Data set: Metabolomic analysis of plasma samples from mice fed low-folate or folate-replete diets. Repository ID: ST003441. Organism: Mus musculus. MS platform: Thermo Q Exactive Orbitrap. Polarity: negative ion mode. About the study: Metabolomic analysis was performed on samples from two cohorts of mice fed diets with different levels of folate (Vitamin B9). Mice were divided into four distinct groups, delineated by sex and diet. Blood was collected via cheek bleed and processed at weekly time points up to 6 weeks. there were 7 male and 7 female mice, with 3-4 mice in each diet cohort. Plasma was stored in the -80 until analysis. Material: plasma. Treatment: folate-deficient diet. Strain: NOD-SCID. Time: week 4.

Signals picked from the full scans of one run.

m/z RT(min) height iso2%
159.030 6.16 2.0e4 -
471.010 6.16 1.9e4 -
110.073 6.16 1.9e4 -
289.056 6.18 1.1e5 -
116.036 6.18 7.5e4 -
169.018 6.18 4.1e4 -
230.115 6.18 2.4e4 -
88.041 6.18 2.3e4 -
178.073 6.18 2.2e4 -
170.080 6.18 2.0e4 -
82.041 6.18 1.9e4 -
115.004 6.18 1.9e4 -
343.064 6.20 7.9e4 -
173.010 6.20 4.8e4 -
94.984 6.20 2.7e4 -
527.003 6.20 2.4e4 -
154.063 6.20 1.9e4 -
268.071 6.20 1.8e4 -
184.962 6.20 1.8e4 -
116.072 6.22 7.5e4 -
478.162 6.22 4.4e4 -
329.049 6.22 3.6e4 -
94.984 6.22 3.0e4 -
118.051 6.22 2.6e4 -
78.967 6.22 2.2e4 -
412.093 6.24 2.0e4 -
144.067 6.26 7.3e4 -
217.083 6.26 2.7e4 -
121.041 6.26 2.2e4 -
172.143 6.26 2.1e4 -
82.961 6.26 1.8e4 -
306.077 6.26 1.8e4 -
303.766 6.28 2.4e4 -
223.009 6.30 3.8e4 -
217.836 6.30 2.4e4 -
297.769 6.30 2.1e4 -
126.056 6.30 2.1e4 -
226.802 6.30 2.0e4 -
378.965 6.30 1.9e4 -
184.098 6.30 1.8e4 -
125.900 6.32 1.4e5 -
300.987 6.32 6.0e4 -
215.838 6.32 5.7e4 -
399.987 6.32 3.9e4 -
361.968 6.32 3.7e4 -
381.976 6.32 2.9e4 -
359.133 6.32 2.8e4 -
493.146 6.32 2.5e4 -
328.156 6.32 2.3e4 -
82.030 6.32 2.0e4 -
295.771 6.32 1.9e4 -
94.982 6.34 6.6e4 -
126.905 6.34 6.1e4 -
150.018 6.34 4.8e4 -
319.078 6.34 3.3e4 -
188.037 6.34 3.0e4 -
339.124 6.34 2.7e4 -
224.804 6.34 2.6e4 -
506.976 6.34 2.5e4 -
299.070 6.34 2.4e4 -
128.031 6.34 2.0e4 -
177.041 6.34 1.9e4 -
93.001 6.34 1.9e4 -
136.864 6.36 1.4e5 -
374.117 6.36 1.1e5 -
303.001 6.36 5.2e4 -
324.006 6.36 4.4e4 -
100.041 6.36 3.9e4 -
289.141 6.36 3.2e4 -
325.092 6.36 3.1e4 -
360.125 6.36 3.0e4 -
240.144 6.36 2.3e4 -
218.047 6.36 2.3e4 -
229.109 6.36 2.0e4 -
139.052 6.38 1.6e5 -
134.050 6.38 1.5e5 -
241.039 6.38 1.2e5 -
379.979 6.38 1.0e5 -
283.802 6.38 2.8e4 -
186.056 6.38 2.8e4 -
203.160 6.38 2.6e4 -
329.023 6.38 2.6e4 -
142.999 6.38 2.5e4 -
330.020 6.38 2.3e4 -
243.063 6.38 2.1e4 -
242.177 6.38 1.8e4 -
253.020 6.38 1.8e4 -
162.078 6.40 9.2e4 -
203.093 6.40 7.5e4 -
380.130 6.40 6.0e4 -
159.093 6.40 5.5e4 -
323.010 6.40 4.6e4 -
403.045 6.40 4.0e4 -
303.998 6.40 3.8e4 -
242.104 6.40 3.8e4 -
308.015 6.40 2.6e4 -
385.035 6.40 2.4e4 -
297.154 6.40 2.0e4 -
883.540 6.40 1.9e4 -
437.016 6.41 1.3e5 -
451.137 6.41 9.7e4 -
354.108 6.41 8.9e4 -
140.987 6.41 8.4e4 -
281.032 6.41 6.4e4 -
473.119 6.41 4.5e4 -
375.120 6.41 3.2e4 -
153.055 6.41 2.7e4 -
138.860 6.41 2.6e4 -
518.851 6.41 2.4e4 -
74.025 6.41 2.3e4 -
199.062 6.41 2.2e4 -
406.001 6.41 2.0e4 -
136.937 6.41 1.9e4 -
328.024 6.43 2.1e5 -
142.067 6.43 1.3e5 -
407.174 6.43 9.2e4 -
445.129 6.43 9.0e4 -
640.246 6.43 8.5e4 -
204.081 6.43 7.8e4 -
655.229 6.43 6.3e4 -
484.994 6.43 5.9e4 -
156.054 6.43 3.7e4 -
130.066 6.43 3.6e4 -
436.154 6.43 2.1e4 -
149.098 6.43 2.0e4 -
459.295 6.43 1.9e4 -
164.984 6.43 1.9e4 -
392.127 6.45 1.4e5 -
201.114 6.45 1.0e5 -
467.112 6.45 3.8e4 -
596.124 6.45 2.9e4 -
347.004 6.45 2.5e4 -
240.088 6.45 2.3e4 -
241.072 6.45 2.2e4 -
399.031 6.45 2.2e4 -
305.177 6.45 1.8e4 -
151.077 6.45 1.8e4 -
455.026 6.47 1.6e5 -
310.130 6.47 6.6e4 -
414.109 6.47 5.9e4 -
330.997 6.47 3.3e4 -
296.115 6.47 3.1e4 -
562.973 6.47 2.9e4 -
861.556 6.47 2.3e4 -
225.077 6.47 2.2e4 -
421.010 6.47 2.1e4 -
166.023 6.47 1.9e4 -
265.057 6.49 1.9e5 -
154.051 6.49 2.0e4 -
625.262 6.49 1.9e4 -
328.156 6.49 1.9e4 -
243.018 6.51 9.2e4 -
887.565 6.51 9.0e4 -
331.030 6.51 7.2e4 -
144.046 6.51 2.7e4 -
141.056 6.51 2.4e4 -
153.067 6.51 1.8e4 -
253.051 6.53 3.3e4 -
310.097 6.53 3.2e4 -
259.041 6.53 2.1e4 -
269.249 6.53 2.1e4 -
412.093 6.53 1.8e4 -
103.999 6.55 7.6e4 -
182.013 6.55 3.5e4 -
205.090 6.55 2.8e4 -
412.075 6.55 2.6e4 -
164.036 6.55 2.5e4 -
260.929 6.55 2.2e4 -
219.940 6.55 2.0e4 -
468.144 6.55 1.9e4 -
155.083 6.57 2.9e4 -
371.023 6.57 2.4e4 -
312.732 6.57 2.2e4 -
372.972 6.57 2.1e4 -
150.002 6.57 2.0e4 -
131.072 6.57 1.9e4 -
475.843 6.57 1.8e4 -
216.831 6.59 8.9e4 -
292.768 6.59 7.1e4 -
495.120 6.59 6.8e4 -
390.951 6.59 3.0e4 -
94.978 6.59 2.7e4 -
294.889 6.59 2.4e4 -
172.098 6.61 2.0e4 -
155.002 6.61 2.0e4 -
319.900 6.63 2.2e4 -
123.045 6.63 2.0e4 -
229.156 6.63 1.9e4 -
223.109 6.63 1.9e4 -
82.030 6.63 1.9e4 -
467.142 6.65 7.1e4 -
348.088 6.65 5.6e4 -
160.062 6.65 2.6e4 -
169.062 6.65 1.9e4 -
254.907 6.65 1.8e4 -
184.962 6.65 1.8e4 -
140.036 6.65 1.8e4 -
299.914 6.67 2.3e4 -
181.062 6.67 1.8e4 -
249.008 6.69 9.8e4 -
144.031 6.69 8.3e4 -
296.764 6.69 6.8e4 -
127.052 6.69 4.4e4 -
126.020 6.69 4.1e4 -
439.016 6.69 2.0e4 -
198.078 6.69 1.8e4 -
242.079 6.71 1.1e5 -
231.124 6.73 3.4e4 -
166.062 6.73 3.3e4 -
122.033 6.73 2.2e4 -
195.906 6.73 2.1e4 -
159.078 6.73 2.1e4 -
166.041 6.73 1.8e4 -
214.833 6.75 2.1e5 -
212.835 6.75 2.0e5 -
180.053 6.75 9.9e4 -
303.120 6.75 6.2e4 -
849.609 6.75 2.5e4 -
199.062 6.75 2.3e4 -
279.907 6.75 2.0e4 -
300.987 6.77 6.4e4 -
454.912 6.77 4.2e4 -
134.028 6.77 4.2e4 -
307.994 6.77 2.4e4 -
314.888 6.77 2.3e4 -
97.030 6.77 2.2e4 -
359.881 6.77 2.1e4 -
79.957 6.79 1.0e5 -
124.987 6.79 6.1e4 -
308.078 6.79 5.2e4 -
141.067 6.79 3.6e4 -
166.047 6.79 2.9e4 -
318.997 6.79 2.6e4 -
203.068 6.79 2.5e4 -
130.931 6.79 2.1e4 -
345.013 6.81 1.7e5 -
298.957 6.81 1.1e5 -
125.991 6.81 7.8e4 -
202.969 6.81 5.5e4 -
122.976 6.81 4.2e4 -
298.762 6.81 2.4e4 -
163.052 6.81 2.3e4 -
141.056 6.81 2.1e4 -
376.935 6.83 2.1e5 16
234.934 6.83 6.4e4 -
367.038 6.83 5.3e4 -
130.051 6.83 4.7e4 -
145.051 6.83 4.5e4 -
241.010 6.83 3.9e4 -
71.014 6.83 3.6e4 -
374.150 6.83 3.6e4 -
335.116 6.83 3.6e4 -
229.034 6.83 3.5e4 -
367.152 6.83 2.9e4 -
374.088 6.83 2.7e4 -
285.046 6.83 2.7e4 -
352.106 6.83 2.3e4 -
115.004 6.83 2.3e4 -
219.019 6.83 1.8e4 -
101.025 6.85 1.5e5 -
93.046 6.85 9.6e4 -
267.035 6.85 8.8e4 -
223.009 6.85 6.6e4 -
173.057 6.85 5.6e4 -
344.017 6.85 5.4e4 -
224.028 6.85 2.7e4 -
201.035 6.85 2.2e4 -
203.042 6.85 2.2e4 -
82.961 6.85 1.9e4 -
858.528 6.85 1.8e4 -
378.965 6.85 1.8e4 -
113.025 6.87 1.0e5 -
289.017 6.87 5.9e4 -
131.035 6.87 5.5e4 -
203.054 6.87 4.2e4 -
366.995 6.87 3.3e4 -
83.014 6.87 2.9e4 -
291.008 6.87 1.9e4 -
144.997 6.87 1.9e4 -
168.051 6.89 1.8e5 -
301.006 6.89 1.4e5 -
199.038 6.89 7.0e4 -
167.035 6.89 5.1e4 -
264.088 6.89 3.3e4 -
266.039 6.89 2.7e4 -
404.980 6.89 2.7e4 -
88.004 6.89 2.1e4 -
172.993 6.91 5.4e4 -
236.932 6.91 4.8e4 -
163.069 6.91 3.6e4 -
369.062 6.91 2.7e4 -
278.125 6.91 2.7e4 -
176.057 6.91 2.6e4 -
422.991 6.91 2.4e4 -
149.061 6.91 1.9e4 -
173.093 6.93 3.0e4 -
126.056 6.93 2.4e4 -
216.100 6.95 1.1e5 -
265.045 6.95 9.8e4 -
183.042 6.95 3.3e4 -
466.309 6.95 2.6e4 -
196.098 6.95 2.4e4 -
269.059 6.95 2.0e4 -
281.903 6.95 1.9e4 -
164.117 6.95 1.8e4 -
102.020 6.95 1.8e4 -
355.099 6.97 4.7e4 -
458.841 6.97 2.6e4 -
244.060 6.97 2.6e4 -
305.038 6.97 2.4e4 -
94.993 6.97 2.2e4 -
210.078 6.97 2.0e4 -
155.047 6.99 4.0e4 -
185.869 6.99 3.3e4 -
229.109 6.99 2.8e4 -
360.889 6.99 2.4e4 -
137.941 6.99 2.3e4 -
475.843 6.99 2.1e4 -
211.135 6.99 2.1e4 -
83.025 6.99 1.9e4 -
146.083 7.01 1.8e5 -
230.104 7.01 7.1e4 -
320.048 7.01 3.2e4 -
187.867 7.03 3.2e4 -
412.075 7.03 2.7e4 -
164.072 7.03 2.0e4 -
198.078 7.03 1.8e4 -
371.870 7.05 2.2e4 -
288.059 7.05 1.8e4 -
166.048 7.07 3.2e4 -
94.978 7.07 3.1e4 -
161.010 7.07 2.7e4 -
120.997 7.07 2.3e4 -
139.015 7.07 1.8e4 -
272.019 7.09 4.0e4 -
420.856 7.09 3.4e4 -
98.398 7.09 1.8e4 -
293.115 7.11 1.2e5 -
294.766 7.11 1.2e5 -
136.992 7.11 7.1e4 -
94.982 7.11 6.4e4 -
380.863 7.11 5.0e4 -
141.003 7.11 3.6e4 -
397.866 7.11 3.2e4 -
209.828 7.11 3.0e4 -
88.004 7.11 1.9e4 -
166.023 7.11 1.8e4 -
377.143 7.13 5.7e4 -
128.072 7.13 5.4e4 -
155.002 7.13 1.9e4 -
113.036 7.15 3.4e4 -
491.992 7.15 3.2e4 -
143.047 7.15 3.2e4 -
118.051 7.15 2.8e4 -
281.113 7.15 2.4e4 -
395.870 7.15 2.3e4 -
410.043 7.15 2.2e4 -
171.067 7.17 1.1e5 -
197.082 7.17 3.9e4 -
233.078 7.17 2.8e4 -
319.900 7.17 2.4e4 -
116.076 7.17 2.3e4 -
873.677 7.17 2.1e4 -
168.078 7.19 2.3e4 -
121.082 7.19 1.8e4 -
255.133 7.21 1.5e5 -
632.176 7.21 8.4e4 -
327.160 7.21 8.0e4 -
296.052 7.21 3.6e4 -
327.986 7.21 2.8e4 -
291.037 7.21 2.6e4 -
292.034 7.21 2.6e4 -
262.029 7.21 2.5e4 -
195.906 7.21 2.4e4 -
395.092 7.21 2.0e4 -
240.144 7.21 2.0e4 -
217.109 7.23 7.7e4 -
114.902 7.23 3.4e4 -
94.984 7.23 3.4e4 -
190.073 7.23 2.5e4 -
269.213 7.23 2.3e4 -
234.042 7.23 2.0e4 -
294.994 7.25 5.3e4 -
390.982 7.25 4.7e4 -
248.925 7.25 2.3e4 -
219.941 7.25 2.3e4 -
194.083 7.25 1.9e4 -
216.088 7.27 2.3e4 -
321.896 7.27 1.9e4 -
138.988 7.27 1.8e4 -
250.073 7.29 1.0e5 -
372.972 7.29 1.0e5 -
172.955 7.29 3.4e4 -
371.976 7.29 2.9e4 -
166.062 7.29 2.5e4 -
450.949 7.29 1.9e4 -
179.021 7.31 3.5e4 -
260.929 7.31 2.3e4 -
254.907 7.31 2.2e4 -
281.904 7.31 2.1e4 -
